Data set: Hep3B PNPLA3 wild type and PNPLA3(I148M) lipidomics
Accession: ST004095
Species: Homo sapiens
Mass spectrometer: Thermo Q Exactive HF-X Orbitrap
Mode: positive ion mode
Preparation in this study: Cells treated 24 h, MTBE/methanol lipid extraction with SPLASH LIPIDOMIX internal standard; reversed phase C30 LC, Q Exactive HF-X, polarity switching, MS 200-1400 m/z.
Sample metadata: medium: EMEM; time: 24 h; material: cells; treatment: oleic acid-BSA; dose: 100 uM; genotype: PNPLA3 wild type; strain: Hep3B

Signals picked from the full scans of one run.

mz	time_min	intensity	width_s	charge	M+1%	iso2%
1835.6009	20.40	3.9e6	3	1	101	82
947.7429	20.40	3.0e6	5	-	-	-
896.7196	20.40	2.7e6	6	-	-	-
834.7538	20.40	2.2e6	4	-	-	-
1762.5041	20.40	1.8e6	4	1	159	-
540.4465	20.40	1.3e6	16	-	-	-
921.7295	20.41	4.2e6	8	1	61	-
982.8413	20.41	3.8e6	4	-	-	-
883.7736	20.41	3.7e6	5	1	59	-
909.7872	20.41	2.7e6	5	1	89	-
703.6564	20.41	1.2e6	5	-	-	-
699.6029	20.43	3.1e6	22	-	-	-
701.5829	20.43	1.4e6	5	-	-	-
1054.8787	20.44	5.7e6	4	1	64	-
909.7295	20.44	4.7e6	5	1	71	-
1719.5388	20.46	8.0e6	12	1	131	71
944.8246	20.46	4.7e6	5	1	72	-
617.5494	20.46	2.0e6	6	-	-	-
313.3206	20.46	1.8e6	19	-	-	-
482.4045	20.46	1.5e6	19	-	-	-
1822.5876	20.47	2.8e6	3	-	-	-
1738.5064	20.47	2.6e6	12	1	165	-
274.2735	20.47	2.5e6	22	-	-	-
668.6159	20.47	2.4e6	19	-	-	-
896.5957	20.47	2.0e6	3	-	-	-
222.1959	20.47	1.8e6	5	-	-	-
222.2017	20.47	1.6e6	5	-	-	-
918.8113	20.49	6.1e6	6	1	59	-
1713.4941	20.49	5.0e6	5	1	55	-
883.7149	20.49	4.5e6	6	1	74	-
863.8666	20.49	4.5e6	3	-	-	-
863.2431	20.49	1.9e6	3	-	-	-
215.6981	20.49	1.8e6	5	-	-	-
871.2545	20.49	1.7e6	5	-	-	-
855.4248	20.50	2.8e6	5	-	-	-
1712.4943	20.50	2.7e6	5	-	-	-
870.2403	20.50	2.4e6	5	-	-	-
215.6921	20.50	2.2e6	6	-	-	-
1796.5712	20.50	2.1e6	5	-	-	-
302.7894	20.50	1.4e6	13	-	-	-
591.5313	20.52	5.7e6	10	1	35	-
892.7964	20.52	4.4e6	4	1	47	-
1686.4810	20.52	3.0e6	4	1	107	-
683.6565	20.52	1.9e6	19	-	-	-
963.9048	20.52	1.5e6	15	-	-	-
551.5030	20.53	6.8e6	6	-	-	-
666.6580	20.53	1.7e6	16	-	-	-
947.7442	20.53	1.7e6	7	-	-	-
931.7731	20.55	6.2e6	5	-	-	-
857.6992	20.55	3.2e6	5	-	-	-
815.7073	20.55	2.9e6	6	-	-	-
965.8332	20.55	1.8e6	6	-	-	-
919.7706	20.55	1.8e6	5	-	-	-
615.5341	20.55	1.8e6	6	-	-	-
724.6038	20.55	1.6e6	17	-	-	-
419.3151	20.55	1.1e6	6	-	-	-
1823.5982	20.56	5.5e6	11	1	126	76
745.6557	20.56	4.5e6	21	-	-	-
1861.6158	20.56	3.0e6	6	-	-	-
666.6006	20.56	2.6e6	17	-	-	-
969.9602	20.56	2.3e6	5	-	-	-
663.4534	20.56	2.0e6	20	-	-	-
704.6281	20.56	1.4e6	16	-	-	-
1034.8718	20.58	7.4e6	5	1	68	28
1849.6126	20.58	4.8e6	5	1	100	71
961.8207	20.58	4.7e6	5	1	70	-
1020.8900	20.58	3.2e6	5	1	57	-
1835.5999	20.58	2.5e6	6	-	-	-
987.8572	20.58	2.5e6	5	-	-	-
1019.8767	20.58	1.9e6	4	-	-	-
1875.6310	20.58	1.6e6	5	1	168	-
244.7144	20.58	1.5e6	5	-	-	-
701.5828	20.58	1.3e6	7	-	-	-
999.7760	20.59	7.2e6	5	1	64	29
683.6079	20.59	4.5e6	22	1	41	-
665.6546	20.59	3.3e6	22	-	-	-
244.7072	20.59	1.6e6	5	-	-	-
967.8816	20.59	1.6e6	6	-	-	-
244.9582	20.59	1.0e6	5	-	-	-
973.7624	20.61	6.0e6	4	1	66	-
935.8047	20.61	5.4e6	4	1	74	-
1008.8580	20.61	5.3e6	5	1	102	-
653.5503	20.61	4.8e6	4	1	54	-
665.5971	20.61	4.3e6	22	-	-	-
723.6001	20.61	2.4e6	21	-	-	-
238.2034	20.61	1.8e6	7	-	-	-
570.4570	20.61	1.7e6	8	-	-	-
614.4832	20.61	1.7e6	22	-	-	-
717.6129	20.61	1.4e6	5	-	-	-
1862.6203	20.62	4.4e6	7	1	118	-
1785.5842	20.62	3.8e6	6	-	-	-
944.2939	20.62	3.6e6	4	-	-	-
369.3510	20.64	7.6e6	4	-	-	-
853.7948	20.64	4.2e6	3	-	-	-
966.8489	20.64	2.9e6	4	-	-	-
958.8403	20.65	7.2e6	5	1	83	-
824.7678	20.65	5.2e6	4	-	-	-
923.7435	20.65	4.6e6	5	1	77	-
904.3352	20.67	3.5e6	4	-	-	-
885.7915	20.68	6.9e6	5	1	81	-
911.8158	20.68	5.8e6	6	-	-	-
225.6994	20.68	5.8e6	6	-	-	-
225.7062	20.68	4.7e6	6	-	-	-
225.9504	20.68	3.5e6	6	-	-	-
225.9568	20.68	2.9e6	6	-	-	-
339.2887	20.68	1.9e6	5	-	-	-
214.3725	20.70	8.0e6	11	-	-	-
895.9266	20.70	6.5e6	6	-	-	-
1786.5872	20.70	4.2e6	8	-	-	-
869.2584	20.73	7.7e6	7	-	-	-
884.4412	20.73	7.4e6	7	-	-	-
870.2494	20.73	4.2e6	5	-	-	-
885.4568	20.73	4.1e6	5	-	-	-
219.4526	20.73	2.6e6	5	-	-	-
859.7719	20.74	5.2e6	6	1	49	-
219.1959	20.74	4.1e6	7	-	-	-
219.2020	20.74	3.8e6	5	-	-	-
932.8249	20.74	3.5e6	5	-	-	-
219.4470	20.74	3.1e6	5	-	-	-
214.3763	20.76	7.0e6	14	-	-	-
302.7920	20.76	2.8e6	15	-	-	-
859.1017	20.78	4.7e6	4	-	-	-
212.6979	20.78	2.5e6	5	-	-	-
843.5756	20.79	7.6e6	4	-	-	-
881.7563	20.79	7.6e6	14	-	-	-
858.0858	20.79	7.6e6	5	-	-	-
844.5672	20.79	4.5e6	5	-	-	-
575.5025	20.80	5.8e6	7	1	46	-
1689.4967	20.80	4.4e6	4	-	-	-
1663.4836	20.80	3.6e6	4	-	-	-
212.6923	20.80	2.3e6	5	-	-	-
523.4715	20.82	6.2e6	5	-	-	-
606.5528	20.82	5.7e6	6	-	-	-
992.8642	20.82	4.1e6	5	-	-	-
871.7151	20.82	2.8e6	6	-	-	-
911.8055	20.82	2.0e6	8	-	-	-
629.5502	20.83	7.2e6	6	1	59	-
1697.5520	20.83	6.9e6	5	1	149	88
1813.6146	20.83	6.9e6	5	1	132	-
914.8168	20.83	6.0e6	5	-	-	-
902.9214	20.83	5.0e6	4	-	-	-
580.5375	20.83	4.8e6	4	-	-	-
601.5185	20.83	4.6e6	5	1	50	-
1671.5375	20.83	2.5e6	4	1	87	-
882.7601	20.85	6.0e6	11	1	24	-
902.9006	20.85	3.8e6	4	-	-	-
959.8492	20.85	2.5e6	5	-	-	-
963.9055	20.85	2.0e6	16	-	-	-
526.4308	20.85	1.8e6	5	-	-	-
683.6076	20.87	4.9e6	56	1	42	-
923.7448	20.87	3.8e6	5	1	44	-
897.7304	20.87	2.1e6	7	-	-	-
658.5953	20.87	1.5e6	19	-	-	-
869.7568	20.88	6.7e6	4	1	70	-
1839.6317	20.88	3.5e6	6	1	137	86
384.3254	20.88	1.3e6	7	-	-	-
985.8181	20.89	7.2e6	4	1	55	-
959.8011	20.89	4.4e6	6	1	50	-
681.5818	20.89	3.9e6	4	-	-	-
668.6161	20.89	2.6e6	18	-	-	-
1865.6515	20.89	2.6e6	5	1	145	104
482.4046	20.89	1.8e6	18	-	-	-
975.7753	20.89	1.6e6	5	-	-	-
438.3783	20.89	1.4e6	12	-	-	-
862.7848	20.91	6.8e6	5	1	61	-
933.7873	20.91	4.7e6	9	1	71	-
972.8573	20.91	4.5e6	4	-	-	-
1879.6595	20.91	3.9e6	4	1	136	76
690.6182	20.91	3.9e6	3	1	47	-
937.7626	20.91	3.4e6	4	1	76	-
666.6005	20.91	2.5e6	19	-	-	-
655.5658	20.91	1.9e6	9	-	-	-
313.3207	20.91	1.6e6	17	-	-	-
760.5821	20.91	1.4e6	15	-	-	-
229.2098	20.91	1.3e6	3	-	-	-
627.5351	20.91	1.1e6	5	-	-	-
658.5092	20.91	1.1e6	14	-	-	-
1827.6329	20.92	7.6e6	6	1	111	82
631.5651	20.92	3.3e6	6	-	-	-
589.5184	20.92	3.1e6	9	1	44	-
917.9419	20.92	3.0e6	3	-	-	-
229.2039	20.92	1.3e6	3	-	-	-
1801.6168	20.94	5.5e6	11	1	164	85
1794.5755	20.94	2.2e6	7	1	116	-
1563.3989	20.94	1.8e6	5	-	-	-
1779.6159	20.94	1.3e6	5	-	-	-
898.6367	20.95	3.4e6	5	-	-	-
883.0961	20.95	3.3e6	6	-	-	-
891.3053	20.95	2.2e6	4	1	63	-
222.7063	20.95	1.9e6	3	-	-	-
899.6533	20.95	1.9e6	5	-	-	-
663.4528	20.95	1.9e6	18	-	-	-
628.4990	20.95	8.2e5	11	-	-	-
682.6529	20.97	6.8e6	21	1	26	-
911.7447	20.97	5.2e6	7	1	74	35
1768.5539	20.97	3.2e6	5	1	143	104
915.8201	20.97	2.4e6	4	-	-	-
222.6998	20.97	2.3e6	5	-	-	-
666.6578	20.97	2.2e6	13	-	-	-
874.7863	20.97	2.1e6	14	-	-	-
